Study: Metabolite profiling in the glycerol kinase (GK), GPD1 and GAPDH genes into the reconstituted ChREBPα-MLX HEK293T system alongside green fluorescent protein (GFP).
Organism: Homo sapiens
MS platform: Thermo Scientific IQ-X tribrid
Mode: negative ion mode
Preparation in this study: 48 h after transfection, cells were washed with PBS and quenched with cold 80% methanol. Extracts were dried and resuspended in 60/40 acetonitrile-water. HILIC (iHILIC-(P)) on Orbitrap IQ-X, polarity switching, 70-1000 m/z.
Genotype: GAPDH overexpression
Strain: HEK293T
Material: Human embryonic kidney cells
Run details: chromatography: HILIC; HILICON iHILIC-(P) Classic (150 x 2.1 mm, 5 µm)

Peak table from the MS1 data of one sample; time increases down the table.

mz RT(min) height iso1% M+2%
496.711 15.25 7.9e4 - -
416.764 15.25 4.5e4 - -
618.649 15.25 3.9e4 - -
498.709 15.25 3.4e4 - -
552.678 15.25 2.3e4 - -
620.648 15.25 2.0e4 - -
458.755 15.25 2.0e4 - -
317.823 15.25 1.7e4 - -
240.857 15.25 1.6e4 - -
596.667 15.25 1.5e4 - -
740.587 15.25 1.5e4 - -
420.799 15.25 1.4e4 - -
582.692 15.25 1.4e4 - -
252.892 15.25 1.3e4 - -
439.761 15.25 1.3e4 - -
292.827 15.27 2.0e5 - -
336.817 15.27 1.0e5 - -
374.773 15.27 9.3e4 - -
114.980 15.27 6.9e4 - -
294.825 15.27 5.9e4 - -
196.926 15.27 4.6e4 - -
116.962 15.27 3.9e4 - -
74.968 15.27 3.7e4 - -
430.739 15.27 3.7e4 - -
376.771 15.27 3.3e4 - -
116.964 15.27 3.2e4 - -
338.815 15.27 2.8e4 - -
512.685 15.27 2.4e4 - -
634.623 15.27 2.1e4 - -
179.910 15.27 1.8e4 - -
436.773 15.27 1.7e4 - -
432.737 15.27 1.6e4 - -
474.729 15.27 1.4e4 - -
334.838 15.27 1.4e4 - -
636.622 15.27 1.3e4 - -
514.683 15.27 1.3e4 - -
598.665 15.27 1.2e4 - -
95.986 15.30 1.8e5 - -
100.965 15.30 3.1e4 - -
97.965 15.30 3.0e4 - -
139.975 15.30 2.6e4 - -
90.936 15.30 1.9e4 - -
97.984 15.30 1.5e4 - -
87.957 15.30 1.4e4 - -
130.975 15.30 1.3e4 - -
101.024 15.35 5.7e4 - -
96.977 15.41 1.9e4 - -
121.041 15.44 7.5e4 - -
244.905 15.46 2.0e5 - -
228.931 15.46 1.3e5 - -
188.939 15.46 1.3e5 - -
310.877 15.46 1.0e5 - -
350.870 15.46 6.4e4 - -
366.843 15.46 5.2e4 - -
432.815 15.46 4.7e4 - -
416.841 15.46 4.6e4 - -
334.896 15.46 3.3e4 - -
268.924 15.46 3.3e4 - -
204.970 15.46 2.6e4 - -
472.808 15.46 2.4e4 - -
538.779 15.46 1.9e4 - -
488.781 15.46 1.9e4 - -
554.753 15.46 1.8e4 - -
246.903 15.46 1.7e4 - -
286.916 15.46 1.7e4 - -
456.834 15.46 1.7e4 - -
187.955 15.46 1.6e4 - -
284.898 15.46 1.4e4 - -
106.041 15.49 2.8e4 - -
123.056 15.49 1.7e4 - -
102.019 15.52 4.3e4 - -
148.051 15.52 1.3e4 - -
91.030 15.55 4.1e4 - -
124.040 15.55 3.3e4 9 -
137.035 15.55 2.0e4 - -
134.036 15.55 1.5e4 - -
123.020 15.55 1.3e4 - -
184.968 15.58 1.9e4 - -
80.965 15.60 9.4e4 - -
86.025 15.60 4.6e4 - -
148.040 15.60 3.7e4 - -
126.056 15.60 1.3e4 - -
116.072 15.63 7.9e4 7 -
270.812 15.63 7.5e4 - -
126.031 15.63 5.0e4 - -
94.030 15.63 2.6e4 - -
107.025 15.63 1.6e4 - -
112.985 15.66 7.2e4 - -
110.025 15.66 2.6e4 - -
136.051 15.66 1.6e4 - -
88.004 15.66 1.5e4 - -
96.009 15.69 7.5e4 - -
109.041 15.69 6.5e4 - -
83.025 15.69 6.0e4 - -
95.025 15.69 4.5e4 - -
82.030 15.69 4.3e4 - -
75.009 15.69 3.7e4 - -
114.019 15.69 3.6e4 - -
99.020 15.69 3.3e4 8 -
125.035 15.69 3.1e4 - -
127.051 15.69 2.8e4 - -
110.036 15.69 1.7e4 - -
92.025 15.69 1.6e4 - -
111.020 15.71 7.0e4 5 -
85.004 15.71 4.6e4 - -
113.035 15.71 3.5e4 - -
97.041 15.71 2.9e4 - -
122.036 15.71 2.2e4 - -
72.009 15.71 1.7e4 - -
134.047 15.74 1.7e5 - -
126.905 15.74 1.6e5 - -
126.031 15.80 5.0e4 - -
102.019 15.80 4.5e4 - -
116.035 15.80 3.0e4 9 29
140.046 15.80 2.0e4 - -
115.003 15.80 1.3e4 - -
100.040 15.82 3.2e4 - -
99.009 15.85 1.4e4 - -
166.957 15.88 1.3e5 - -
188.939 15.88 1.1e5 - -
310.877 15.88 6.0e4 - -
350.869 15.88 3.4e4 - -
416.841 15.88 2.6e4 - -
184.968 15.88 2.4e4 - -
294.903 15.88 1.8e4 - -
334.895 15.88 1.6e4 - -
204.970 15.88 1.4e4 - -
269.901 15.88 1.2e4 - -
160.910 15.91 1.3e4 - -
84.009 15.96 1.9e4 - -
127.015 15.99 3.6e4 - -
295.807 15.99 1.9e4 - -
100.004 16.02 2.3e4 - -
72.993 16.02 1.5e4 - -
95.980 16.04 4.1e4 - -
136.051 16.10 1.5e4 - -
98.967 16.13 5.3e4 - -
126.031 16.16 4.3e4 - -
73.017 16.16 4.1e4 - -
220.146 16.16 1.6e4 - -
253.809 16.18 2.9e4 - -
116.928 16.24 2.7e4 - -
134.047 16.29 1.4e5 - -
188.939 16.35 3.7e4 - -
166.957 16.35 3.7e4 - -
310.877 16.35 3.0e4 - -
103.999 16.35 1.5e4 - -
122.967 16.40 7.9e4 - -
162.960 16.40 6.8e4 - -
228.931 16.40 4.7e4 - -
350.869 16.40 1.8e4 - -
95.980 16.46 3.8e4 - -
76.988 16.49 6.9e4 - -
76.988 16.54 1.2e5 - -
94.993 16.60 1.0e5 - -
112.985 16.60 8.6e4 - -
248.973 16.63 1.4e5 - -
123.902 16.63 3.8e4 - -
146.966 16.63 2.2e4 - -
111.009 16.63 1.7e4 - -
132.868 16.63 1.6e4 - -
99.009 16.63 1.4e4 - -
125.900 16.63 1.3e4 - -
115.076 16.63 1.3e4 - -
85.999 16.63 1.3e4 - -
134.047 16.65 1.8e5 7 -
179.056 16.65 1.2e5 - -
121.041 16.65 7.8e4 - -
126.031 16.65 5.2e4 - -
82.030 16.65 3.7e4 - -
112.040 16.65 3.2e4 - -
85.029 16.65 2.3e4 - -
113.024 16.65 2.1e4 - -
166.957 16.65 2.1e4 - -
145.098 16.65 1.8e4 - -
181.071 16.65 1.7e4 - -
178.840 16.65 1.5e4 - -
145.062 16.65 1.4e4 - -
97.029 16.65 1.3e4 - -
130.087 16.68 8.8e4 - -
121.029 16.68 7.9e4 - -
96.009 16.68 6.2e4 - -
122.025 16.68 3.1e4 9 -
125.024 16.71 1.7e4 - -
126.031 16.76 5.5e4 - -
115.040 16.76 2.6e4 - -
129.056 16.76 2.3e4 - -
101.061 16.76 2.3e4 - -
265.148 16.79 6.7e4 - -
102.056 16.79 4.9e4 6 -
135.045 16.79 2.8e4 - -
130.051 16.79 2.5e4 - -
172.970 16.79 2.0e4 - -
88.040 16.81 1.9e5 - -
74.025 16.81 1.5e5 - -
118.051 16.81 1.0e5 - -
78.959 16.81 2.3e4 - -
98.967 16.84 6.5e4 - -
123.045 16.87 2.3e4 - -
73.029 16.87 1.7e4 - -
